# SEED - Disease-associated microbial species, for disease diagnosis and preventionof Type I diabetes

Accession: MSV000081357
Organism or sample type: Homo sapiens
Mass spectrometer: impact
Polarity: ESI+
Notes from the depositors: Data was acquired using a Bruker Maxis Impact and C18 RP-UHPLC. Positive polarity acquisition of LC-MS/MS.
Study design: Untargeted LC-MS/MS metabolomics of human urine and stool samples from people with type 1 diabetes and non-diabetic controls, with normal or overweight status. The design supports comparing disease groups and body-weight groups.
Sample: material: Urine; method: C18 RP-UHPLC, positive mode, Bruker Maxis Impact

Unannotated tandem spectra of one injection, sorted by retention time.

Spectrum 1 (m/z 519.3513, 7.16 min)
Mz = [519.351, 517.389, 516.343, 516.845, 133.090];
abundance = [1.000, 0.583, 0.093, 0.064, 0.026];

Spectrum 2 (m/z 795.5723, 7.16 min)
Mz = [795.572, 793.555, 499.356];
abundance = [1.000, 0.022, 0.005];

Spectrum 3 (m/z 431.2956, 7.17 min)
Mz = [429.334, 431.295, 428.287, 428.788, 271.213, 251.088, 277.103];
abundance = [1.000, 0.352, 0.229, 0.203, 0.113, 0.037, 0.033];

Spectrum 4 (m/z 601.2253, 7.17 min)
Mz = [601.225, 283.273, 265.262, 381.108, 233.086, 247.250, 479.184, 284.276, 266.265, 135.121, 153.132, 382.111, 139.116, 149.137, 167.149, 181.164, 163.154, 171.144];
abundance = [1.000, 0.472, 0.359, 0.269, 0.225, 0.205, 0.100, 0.080, 0.064, 0.062, 0.060, 0.059, 0.058, 0.058, 0.052, 0.051, 0.046, 0.044];

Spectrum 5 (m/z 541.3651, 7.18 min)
Mz = [541.365, 538.357, 538.857, 539.355, 133.090, 89.064, 177.119, 241.223, 144.083, 357.248, 333.200, 166.095, 339.231, 221.143, 289.174, 85.105, 277.104];
abundance = [1.000, 0.096, 0.051, 0.029, 0.027, 0.020, 0.013, 0.010, 0.009, 0.008, 0.008, 0.007, 0.007, 0.007, 0.006, 0.006, 0.005];

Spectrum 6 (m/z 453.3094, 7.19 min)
Mz = [453.309, 450.301, 450.802, 451.304, 89.064, 251.089, 277.104, 133.090, 207.058, 428.287, 451.807, 233.079, 177.118, 428.791, 321.130, 85.104, 189.052, 289.171];
abundance = [1.000, 0.332, 0.237, 0.073, 0.039, 0.031, 0.029, 0.028, 0.026, 0.026, 0.023, 0.022, 0.020, 0.019, 0.014, 0.012, 0.011, 0.010];

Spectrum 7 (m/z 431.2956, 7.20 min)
Mz = [429.334, 431.295, 428.286, 428.788, 429.291, 271.214, 251.089, 277.107, 253.202, 406.275, 272.218, 233.078, 207.060];
abundance = [1.000, 0.626, 0.392, 0.337, 0.169, 0.157, 0.057, 0.047, 0.044, 0.042, 0.037, 0.035, 0.034];

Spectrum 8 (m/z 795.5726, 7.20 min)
Mz = [795.572, 793.554];
abundance = [1.000, 0.008];

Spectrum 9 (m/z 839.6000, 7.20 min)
Mz = [839.600, 837.585, 133.090];
abundance = [1.000, 0.009, 0.006];

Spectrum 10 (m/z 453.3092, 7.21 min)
Mz = [453.310, 450.301, 450.803, 451.305, 133.090, 251.088, 89.063, 428.286, 233.077, 277.102, 207.062, 451.805, 177.118, 275.117, 296.203, 321.132, 428.784, 333.202];
abundance = [1.000, 0.322, 0.219, 0.087, 0.040, 0.037, 0.034, 0.030, 0.029, 0.025, 0.021, 0.017, 0.015, 0.013, 0.013, 0.012, 0.012, 0.011];

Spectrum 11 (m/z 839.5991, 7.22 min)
Mz = [839.600, 837.584, 133.091];
abundance = [1.000, 0.010, 0.005];

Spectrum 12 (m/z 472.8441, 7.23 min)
Mz = [89.062, 133.090, 251.089, 177.118, 277.103, 233.077, 450.299, 207.060, 450.800, 471.312, 333.198, 289.170, 321.133, 85.103, 447.258, 80.058, 365.160, 470.303];
abundance = [1.000, 0.946, 0.847, 0.509, 0.476, 0.435, 0.424, 0.385, 0.377, 0.339, 0.316, 0.289, 0.265, 0.261, 0.259, 0.250, 0.250, 0.246];

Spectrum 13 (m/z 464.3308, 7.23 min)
Mz = [165.097, 133.090, 89.063, 177.119, 464.325, 85.105, 439.282, 296.202, 415.200, 277.106, 433.210, 166.098, 251.089, 71.090, 439.778, 207.059, 233.079, 333.202];
abundance = [1.000, 0.785, 0.754, 0.367, 0.335, 0.272, 0.252, 0.249, 0.215, 0.210, 0.182, 0.176, 0.171, 0.169, 0.151, 0.146, 0.143, 0.139];

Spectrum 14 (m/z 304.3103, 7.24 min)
Mz = [304.310, 80.053, 81.057, 302.292, 71.089];
abundance = [1.000, 0.164, 0.010, 0.010, 0.006];

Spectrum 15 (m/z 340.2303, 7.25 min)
Mz = [340.231, 251.088, 268.309, 277.105, 207.060, 233.077, 163.033, 318.218, 161.070, 105.037, 338.328, 321.133, 189.051, 205.098, 163.081, 249.126, 318.718, 183.084];
abundance = [1.000, 0.295, 0.251, 0.245, 0.222, 0.195, 0.117, 0.113, 0.104, 0.100, 0.097, 0.095, 0.083, 0.069, 0.065, 0.061, 0.061, 0.060];

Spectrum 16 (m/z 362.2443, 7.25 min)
Mz = [362.245, 251.088, 233.077, 277.105, 340.230, 207.061, 321.132, 225.071, 249.127, 163.034, 161.069, 181.044, 189.048, 340.729, 205.098, 183.083, 271.140, 145.024];
abundance = [1.000, 0.212, 0.170, 0.147, 0.143, 0.141, 0.070, 0.054, 0.052, 0.052, 0.051, 0.051, 0.043, 0.040, 0.036, 0.034, 0.031, 0.030];

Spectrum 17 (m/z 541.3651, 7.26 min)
Mz = [541.365, 538.357, 538.859, 133.091, 539.360, 89.063, 177.118, 538.274, 144.081, 289.171, 333.199, 166.095, 539.861, 318.218, 296.203, 251.089, 377.229, 487.378];
abundance = [1.000, 0.097, 0.070, 0.031, 0.028, 0.027, 0.020, 0.014, 0.013, 0.008, 0.008, 0.007, 0.007, 0.007, 0.006, 0.006, 0.006, 0.006];

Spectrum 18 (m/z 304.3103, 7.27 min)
Mz = [304.311, 80.053, 81.056];
abundance = [1.000, 0.203, 0.007];

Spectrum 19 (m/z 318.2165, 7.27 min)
Mz = [318.217, 251.088, 277.105, 233.077, 207.061, 296.203, 163.034, 181.044, 161.070, 183.084, 227.111, 150.068, 205.097, 189.050, 149.064, 105.038, 145.022, 275.198];
abundance = [1.000, 0.403, 0.261, 0.260, 0.255, 0.162, 0.140, 0.136, 0.134, 0.121, 0.109, 0.106, 0.090, 0.084, 0.062, 0.060, 0.053, 0.049];

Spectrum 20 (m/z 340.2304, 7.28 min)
Mz = [340.230, 251.089, 277.104, 207.060, 233.076, 318.217, 163.080, 163.033, 321.134, 161.070, 227.112, 105.037, 189.051, 183.085, 225.071, 205.097, 268.308, 249.125];
abundance = [1.000, 0.287, 0.265, 0.216, 0.196, 0.171, 0.100, 0.095, 0.095, 0.082, 0.075, 0.072, 0.066, 0.063, 0.060, 0.050, 0.050, 0.049];

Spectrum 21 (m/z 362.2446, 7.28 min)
Mz = [362.244, 251.088, 277.106, 340.233, 233.077, 207.060, 321.134, 161.071, 163.034, 340.732, 181.045, 183.083, 189.052, 205.099, 303.120, 145.021, 318.215, 271.138];
abundance = [1.000, 0.230, 0.174, 0.146, 0.145, 0.123, 0.064, 0.063, 0.061, 0.054, 0.054, 0.054, 0.050, 0.042, 0.038, 0.032, 0.032, 0.031];

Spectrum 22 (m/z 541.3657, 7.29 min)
Mz = [541.365, 538.356, 538.858, 133.090, 539.357, 89.063, 177.118, 539.857, 144.083, 318.218, 333.199, 538.269, 277.103, 487.375, 289.170, 251.090, 296.207, 377.230];
abundance = [1.000, 0.107, 0.075, 0.039, 0.033, 0.028, 0.021, 0.014, 0.014, 0.012, 0.012, 0.011, 0.008, 0.008, 0.007, 0.007, 0.006, 0.006];

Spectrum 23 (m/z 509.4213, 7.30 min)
Mz = [133.090, 89.063, 177.118, 85.104, 296.201, 362.246, 507.346, 333.201, 71.089, 340.228, 483.307, 251.089, 289.171, 274.189, 362.748, 483.809, 475.322, 327.211];
abundance = [1.000, 0.857, 0.413, 0.247, 0.223, 0.216, 0.216, 0.193, 0.189, 0.181, 0.172, 0.141, 0.131, 0.130, 0.127, 0.110, 0.109, 0.109];

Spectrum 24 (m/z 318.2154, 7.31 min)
Mz = [318.216, 251.088, 207.060, 277.105, 233.076, 163.033, 161.071, 149.063, 183.083, 296.202, 205.097, 227.111, 189.049, 181.045, 150.068, 145.021, 139.056, 225.072];
abundance = [1.000, 0.413, 0.378, 0.291, 0.239, 0.178, 0.165, 0.157, 0.123, 0.119, 0.113, 0.104, 0.092, 0.089, 0.079, 0.073, 0.064, 0.054];

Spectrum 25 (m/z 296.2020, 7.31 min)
Mz = [296.203, 251.088, 207.061, 277.104, 233.076, 161.069, 163.031, 183.084, 181.044, 205.097, 189.049, 145.021, 274.187, 225.072, 81.074, 123.121, 141.133, 148.062];
abundance = [1.000, 0.579, 0.461, 0.331, 0.326, 0.275, 0.210, 0.199, 0.199, 0.173, 0.157, 0.124, 0.093, 0.077, 0.073, 0.067, 0.066, 0.063];

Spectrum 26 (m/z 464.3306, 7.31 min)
Mz = [165.096, 133.090, 89.063, 166.100, 177.117, 85.104, 318.217, 296.202, 333.198, 251.089, 289.170, 415.288, 283.181, 433.302, 71.089, 205.128, 389.269, 439.282];
abundance = [1.000, 0.326, 0.287, 0.128, 0.112, 0.085, 0.085, 0.075, 0.068, 0.052, 0.049, 0.049, 0.046, 0.044, 0.040, 0.038, 0.037, 0.036];

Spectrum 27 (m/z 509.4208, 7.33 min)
Mz = [133.090, 89.062, 177.117, 85.104, 274.190, 483.303, 362.243, 507.347, 318.217, 296.203, 475.322, 71.089, 251.088, 362.744, 277.102, 289.171, 233.078, 183.215];
abundance = [1.000, 0.700, 0.470, 0.195, 0.181, 0.165, 0.139, 0.120, 0.118, 0.106, 0.099, 0.093, 0.088, 0.085, 0.084, 0.078, 0.078, 0.074];

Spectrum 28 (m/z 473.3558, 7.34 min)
Mz = [473.360, 133.090, 471.342, 89.063, 450.298, 277.105, 251.086, 207.060, 233.076];
abundance = [1.000, 0.018, 0.014, 0.013, 0.012, 0.010, 0.009, 0.008, 0.006];

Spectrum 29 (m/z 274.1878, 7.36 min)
Mz = [274.189, 251.087, 207.060, 183.084, 163.032, 161.070, 233.077, 181.043, 145.021, 189.049, 139.056, 119.004, 148.061, 225.071, 100.994, 126.047, 137.014, 252.091];
abundance = [1.000, 0.916, 0.908, 0.789, 0.681, 0.570, 0.496, 0.427, 0.361, 0.360, 0.214, 0.179, 0.159, 0.153, 0.145, 0.127, 0.117, 0.092];

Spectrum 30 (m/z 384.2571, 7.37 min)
Mz = [384.258, 277.104, 251.089, 233.077, 362.243, 207.060, 355.226, 362.746, 321.130, 161.070, 373.240, 205.099, 365.163, 183.083, 163.031, 225.071, 271.138, 293.151];
abundance = [1.000, 0.167, 0.164, 0.127, 0.121, 0.094, 0.075, 0.072, 0.069, 0.065, 0.056, 0.051, 0.043, 0.043, 0.040, 0.039, 0.035, 0.035];

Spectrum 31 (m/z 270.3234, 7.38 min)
Mz = [270.323, 251.090, 207.061, 85.105, 178.098, 233.077, 93.074, 257.077, 189.048, 145.021, 239.064, 231.096, 71.088, 163.033, 161.069, 183.086, 119.091, 217.078];
abundance = [1.000, 0.199, 0.146, 0.144, 0.140, 0.140, 0.135, 0.111, 0.105, 0.099, 0.096, 0.094, 0.087, 0.084, 0.083, 0.079, 0.078, 0.077];

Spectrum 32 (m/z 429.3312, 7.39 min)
Mz = [429.331, 165.096, 251.087, 406.272, 277.103, 207.060, 233.077, 427.312, 133.091, 321.133, 89.063, 406.768, 151.079, 365.157, 166.099, 271.139, 249.127, 218.106];
abundance = [1.000, 0.033, 0.029, 0.025, 0.024, 0.020, 0.019, 0.014, 0.012, 0.011, 0.011, 0.010, 0.009, 0.008, 0.008, 0.007, 0.006, 0.005];

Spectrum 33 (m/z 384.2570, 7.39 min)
Mz = [384.257, 251.087, 277.104, 207.061, 362.242, 233.077, 293.152, 321.130, 362.746, 163.033, 161.068, 365.158, 189.048, 303.123, 181.042, 205.096, 183.084, 355.225];
abundance = [1.000, 0.157, 0.157, 0.141, 0.136, 0.106, 0.060, 0.058, 0.056, 0.048, 0.048, 0.044, 0.042, 0.033, 0.032, 0.031, 0.029, 0.027];

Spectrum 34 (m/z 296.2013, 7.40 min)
Mz = [296.202, 251.088, 207.059, 277.104, 233.077, 161.070, 163.033, 183.084, 189.048, 181.044, 205.098, 274.188, 139.055, 225.071, 145.021, 119.004, 252.090, 100.994];
abundance = [1.000, 0.669, 0.524, 0.382, 0.360, 0.343, 0.292, 0.284, 0.265, 0.244, 0.225, 0.148, 0.141, 0.138, 0.129, 0.073, 0.058, 0.054];

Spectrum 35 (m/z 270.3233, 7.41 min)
Mz = [270.323, 228.985, 210.974, 192.964, 257.054, 251.087, 207.060, 163.032, 161.069, 181.044, 183.085, 239.040, 267.040, 189.050, 85.104, 246.996, 174.949, 139.057];
abundance = [1.000, 0.521, 0.387, 0.284, 0.203, 0.200, 0.173, 0.169, 0.167, 0.146, 0.128, 0.113, 0.112, 0.099, 0.087, 0.086, 0.085, 0.084];

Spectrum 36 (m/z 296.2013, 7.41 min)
Mz = [296.201, 251.088, 207.060, 277.105, 161.070, 233.077, 163.032, 183.083, 205.097, 181.043, 145.021, 189.048, 225.071, 139.056, 274.187, 119.005, 100.993, 95.089];
abundance = [1.000, 0.738, 0.716, 0.494, 0.428, 0.385, 0.318, 0.283, 0.278, 0.231, 0.222, 0.221, 0.140, 0.138, 0.128, 0.091, 0.086, 0.080];

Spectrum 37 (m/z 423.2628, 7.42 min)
Mz = [180.995, 152.999, 162.984, 199.006, 134.988, 181.998, 237.059];
abundance = [1.000, 0.432, 0.322, 0.152, 0.110, 0.050, 0.047];

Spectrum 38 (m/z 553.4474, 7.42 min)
Mz = [340.229, 133.090, 89.063, 340.731, 177.117, 318.216, 85.104, 296.202, 371.237, 318.717, 551.368, 71.089, 341.234, 183.215, 362.243, 550.380, 504.342, 487.374];
abundance = [1.000, 0.804, 0.635, 0.430, 0.292, 0.169, 0.132, 0.102, 0.099, 0.074, 0.069, 0.068, 0.068, 0.067, 0.065, 0.062, 0.057, 0.053];

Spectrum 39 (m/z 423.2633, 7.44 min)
Mz = [180.995, 152.999, 162.984, 199.006, 134.988, 237.059, 181.998];
abundance = [1.000, 0.448, 0.339, 0.151, 0.113, 0.044, 0.044];

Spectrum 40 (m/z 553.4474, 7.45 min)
Mz = [133.090, 89.062, 340.229, 177.117, 85.104, 340.730, 318.217, 296.202, 183.217, 504.346, 551.356, 117.095, 296.704, 134.093, 71.089, 371.240, 99.121, 553.440];
abundance = [1.000, 0.689, 0.513, 0.332, 0.187, 0.168, 0.160, 0.132, 0.108, 0.101, 0.101, 0.080, 0.078, 0.078, 0.076, 0.062, 0.051, 0.050];

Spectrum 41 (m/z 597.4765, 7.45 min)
Mz = [133.090, 89.063, 384.258, 177.117, 318.216, 270.324, 595.269, 384.760, 340.230, 362.244, 85.104, 531.404, 594.410, 117.093, 183.216, 548.371, 415.265, 221.144];
abundance = [1.000, 0.703, 0.474, 0.379, 0.234, 0.169, 0.155, 0.154, 0.125, 0.125, 0.121, 0.113, 0.112, 0.101, 0.098, 0.088, 0.086, 0.085];

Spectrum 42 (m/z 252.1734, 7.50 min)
Mz = [207.060, 163.031, 161.070, 181.044, 139.056, 233.076, 145.021, 126.047, 189.048, 148.062, 100.993, 119.005, 252.174, 225.071, 135.053, 228.983, 137.015, 210.974];
abundance = [1.000, 0.882, 0.733, 0.602, 0.585, 0.562, 0.513, 0.393, 0.335, 0.313, 0.265, 0.241, 0.229, 0.215, 0.188, 0.142, 0.127, 0.118];

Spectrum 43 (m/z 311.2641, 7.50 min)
Mz = [311.264, 149.064, 105.036, 278.257, 187.156, 207.061, 261.125, 121.103, 109.102, 95.088, 110.063, 191.081, 105.072, 153.001, 161.138];
abundance = [1.000, 0.530, 0.196, 0.096, 0.079, 0.070, 0.062, 0.058, 0.057, 0.055, 0.052, 0.050, 0.048, 0.048, 0.047];

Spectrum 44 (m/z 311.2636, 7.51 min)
Mz = [311.265, 149.064, 105.036, 79.059, 189.048, 107.089, 278.256, 109.099, 123.119, 135.120];
abundance = [1.000, 0.742, 0.349, 0.077, 0.064, 0.062, 0.060, 0.059, 0.058, 0.055];

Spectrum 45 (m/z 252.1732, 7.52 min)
Mz = [207.060, 161.070, 163.033, 139.055, 181.042, 233.075, 119.006, 145.020, 126.047, 148.061, 189.050, 225.072, 100.995, 252.172, 137.016, 135.052, 151.081, 117.042];
abundance = [1.000, 0.936, 0.918, 0.614, 0.534, 0.456, 0.368, 0.320, 0.308, 0.292, 0.279, 0.253, 0.241, 0.233, 0.230, 0.121, 0.085, 0.079];

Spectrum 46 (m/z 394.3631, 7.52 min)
Mz = [195.128, 89.062, 133.090, 151.102, 177.116, 85.103, 71.090, 277.102, 119.090, 391.767, 159.119, 139.055, 311.201, 157.107, 90.066, 230.158, 113.137, 275.203];
abundance = [1.000, 0.969, 0.931, 0.396, 0.228, 0.218, 0.173, 0.149, 0.129, 0.129, 0.127, 0.120, 0.109, 0.103, 0.100, 0.099, 0.098, 0.094];

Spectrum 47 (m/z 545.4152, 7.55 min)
Mz = [545.416, 543.401, 487.374, 503.339];
abundance = [1.000, 0.021, 0.010, 0.010];

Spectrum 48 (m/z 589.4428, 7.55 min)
Mz = [589.443, 587.429, 547.366, 409.356, 587.378, 531.398];
abundance = [1.000, 0.025, 0.011, 0.008, 0.007, 0.005];

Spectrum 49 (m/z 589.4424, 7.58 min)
Mz = [589.443, 587.430, 409.358, 547.364];
abundance = [1.000, 0.023, 0.010, 0.009];

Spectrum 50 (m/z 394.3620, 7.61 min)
Mz = [89.062, 133.089, 195.127, 151.099, 391.765, 85.105, 177.117, 277.105, 233.075, 251.084, 391.261, 252.173, 392.329, 335.196, 159.122, 71.087, 196.132, 109.103];
abundance = [1.000, 0.637, 0.602, 0.240, 0.170, 0.162, 0.137, 0.086, 0.084, 0.076, 0.073, 0.068, 0.068, 0.066, 0.065, 0.061, 0.061, 0.060];

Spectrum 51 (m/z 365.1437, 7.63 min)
Mz = [365.144, 362.745, 207.058, 362.245, 294.284, 317.188, 335.195, 277.101, 362.369, 163.033, 81.072, 161.071, 189.048, 251.094, 363.249, 345.241, 335.146, 295.297];
abundance = [1.000, 0.357, 0.299, 0.257, 0.221, 0.207, 0.197, 0.188, 0.124, 0.104, 0.091, 0.089, 0.089, 0.077, 0.076, 0.073, 0.067, 0.066];

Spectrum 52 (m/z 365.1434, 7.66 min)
Mz = [365.144, 335.199, 317.185, 294.286, 207.057, 362.742, 233.073, 363.234, 251.085, 163.033, 215.029, 353.217, 249.062, 295.292, 81.072, 362.359, 90.980, 318.203];
abundance = [1.000, 0.208, 0.166, 0.112, 0.108, 0.097, 0.082, 0.070, 0.061, 0.054, 0.051, 0.051, 0.047, 0.047, 0.046, 0.044, 0.043, 0.043];

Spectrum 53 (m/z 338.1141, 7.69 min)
Mz = [338.115, 335.352, 336.355, 251.087, 207.055, 227.110, 98.978];
abundance = [1.000, 0.395, 0.373, 0.255, 0.217, 0.149, 0.133];

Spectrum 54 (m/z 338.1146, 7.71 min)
Mz = [98.977, 338.116, 159.000, 177.010, 116.989, 134.999, 335.352, 133.102, 336.351, 159.121, 219.025, 145.103, 95.087, 123.119, 81.074, 109.105, 131.090, 105.073];
abundance = [1.000, 0.923, 0.781, 0.696, 0.333, 0.325, 0.314, 0.284, 0.261, 0.255, 0.207, 0.203, 0.181, 0.171, 0.152, 0.141, 0.137, 0.130];

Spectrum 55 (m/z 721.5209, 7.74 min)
Mz = [721.522, 718.448, 719.493, 718.959, 719.446];
abundance = [1.000, 0.007, 0.006, 0.006, 0.005];

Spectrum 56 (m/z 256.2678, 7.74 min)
Mz = [256.269, 102.094, 88.078, 116.109, 252.950, 163.031];
abundance = [1.000, 0.138, 0.097, 0.041, 0.037, 0.035];

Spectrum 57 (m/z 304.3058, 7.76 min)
Mz = [304.306, 80.051, 251.087, 161.066, 207.057, 205.095, 81.056];
abundance = [1.000, 0.206, 0.017, 0.014, 0.013, 0.011, 0.008];

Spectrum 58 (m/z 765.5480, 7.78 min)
Mz = [765.548, 451.275, 337.111, 452.278, 763.526, 762.510, 762.468, 763.458, 338.118, 355.287];
abundance = [1.000, 0.080, 0.026, 0.020, 0.012, 0.009, 0.009, 0.007, 0.007, 0.007];

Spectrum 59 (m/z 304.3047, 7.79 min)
Mz = [304.305, 80.052, 233.076, 205.094, 251.082, 240.134, 277.103, 259.168, 241.157];
abundance = [1.000, 0.201, 0.019, 0.017, 0.014, 0.013, 0.013, 0.011, 0.010];

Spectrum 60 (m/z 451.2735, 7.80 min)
Mz = [451.276, 205.161, 449.327, 395.214, 233.156, 435.332, 229.163, 448.319, 89.062, 449.267, 449.419, 133.085, 123.121, 149.135, 121.104, 163.114, 247.169, 107.090];
abundance = [1.000, 0.130, 0.096, 0.088, 0.085, 0.080, 0.067, 0.067, 0.050, 0.049, 0.040, 0.039, 0.028, 0.028, 0.027, 0.024, 0.024, 0.023];

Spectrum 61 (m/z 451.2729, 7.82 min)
Mz = [451.275, 205.163, 233.157, 395.214, 229.162, 151.078, 133.089, 449.295, 435.332, 89.062, 449.413, 448.322, 247.171, 149.135, 163.116, 215.143, 396.213, 121.102];
abundance = [1.000, 0.151, 0.117, 0.094, 0.090, 0.089, 0.087, 0.082, 0.076, 0.059, 0.049, 0.047, 0.040, 0.032, 0.026, 0.025, 0.023, 0.023];

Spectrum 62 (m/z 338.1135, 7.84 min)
Mz = [338.114, 98.977, 177.009, 116.986, 158.997, 145.101, 109.104, 95.088, 335.342, 121.103, 153.011, 131.089];
abundance = [1.000, 0.862, 0.410, 0.408, 0.271, 0.209, 0.168, 0.158, 0.147, 0.144, 0.132, 0.124];

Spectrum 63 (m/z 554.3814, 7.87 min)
Mz = [554.381, 552.690, 551.383, 552.386, 551.877, 133.086, 389.255, 505.322, 117.094, 552.278, 454.355, 157.105, 259.175, 447.305, 493.329, 95.088, 121.103];
abundance = [1.000, 0.051, 0.029, 0.013, 0.012, 0.009, 0.008, 0.006, 0.006, 0.006, 0.006, 0.006, 0.006, 0.006, 0.005, 0.005, 0.005];

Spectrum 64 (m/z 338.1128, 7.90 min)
Mz = [338.114, 98.976, 158.999, 177.010, 116.987, 335.349, 224.133, 134.998, 91.055, 336.349];
abundance = [1.000, 0.532, 0.516, 0.394, 0.247, 0.242, 0.194, 0.155, 0.134, 0.124];

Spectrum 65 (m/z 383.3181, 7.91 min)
Mz = [383.320, 381.275];
abundance = [1.000, 0.041];

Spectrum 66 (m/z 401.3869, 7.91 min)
Mz = [311.299, 312.303, 399.315, 313.307];
abundance = [1.000, 0.211, 0.148, 0.033];

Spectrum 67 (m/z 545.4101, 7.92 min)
Mz = [545.411, 337.108, 543.393];
abundance = [1.000, 0.019, 0.012];

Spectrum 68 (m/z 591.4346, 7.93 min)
Mz = [589.437, 411.368, 412.371, 554.381, 591.443, 554.883, 413.375, 429.379];
abundance = [1.000, 0.880, 0.316, 0.098, 0.066, 0.048, 0.038, 0.034];

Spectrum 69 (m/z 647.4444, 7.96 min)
Mz = [647.445, 337.109, 645.408, 338.111, 644.461, 645.754, 411.367, 589.436];
abundance = [1.000, 0.899, 0.109, 0.098, 0.051, 0.045, 0.033, 0.027];

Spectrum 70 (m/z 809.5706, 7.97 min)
Mz = [809.571, 495.262, 807.524, 806.516, 337.107, 449.310, 496.265, 450.314, 807.014, 808.030, 807.474, 493.336, 365.146, 383.318, 807.429, 338.110, 677.488, 805.570];
abundance = [1.000, 0.067, 0.053, 0.047, 0.033, 0.028, 0.021, 0.021, 0.021, 0.016, 0.014, 0.013, 0.013, 0.012, 0.012, 0.012, 0.010, 0.009];

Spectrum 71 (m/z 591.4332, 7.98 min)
Mz = [589.436, 411.368, 412.371, 554.380, 554.881, 413.375];
abundance = [1.000, 0.920, 0.313, 0.071, 0.042, 0.035];

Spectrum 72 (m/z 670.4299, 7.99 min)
Mz = [670.431, 634.420, 634.916, 635.421, 131.073, 668.436, 667.416, 668.412, 337.108, 365.145, 133.088, 667.463, 667.338, 89.060, 411.366, 655.504, 177.116, 157.125];
abundance = [1.000, 0.071, 0.048, 0.044, 0.043, 0.039, 0.035, 0.035, 0.035, 0.032, 0.032, 0.031, 0.026, 0.021, 0.019, 0.018, 0.018, 0.017];

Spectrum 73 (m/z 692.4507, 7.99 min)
Mz = [692.452, 337.107, 656.930, 656.431, 689.490, 690.492, 689.444, 633.468, 690.422, 131.070, 365.141, 449.309, 157.124, 689.938, 657.430, 657.929, 663.446, 634.474];
abundance = [1.000, 0.133, 0.071, 0.071, 0.061, 0.061, 0.055, 0.048, 0.048, 0.042, 0.032, 0.028, 0.026, 0.026, 0.024, 0.022, 0.020, 0.019];

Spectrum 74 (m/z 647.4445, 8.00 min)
Mz = [647.445, 337.109, 338.111, 645.416, 644.474, 644.427, 589.433];
abundance = [1.000, 0.681, 0.078, 0.056, 0.036, 0.035, 0.022];
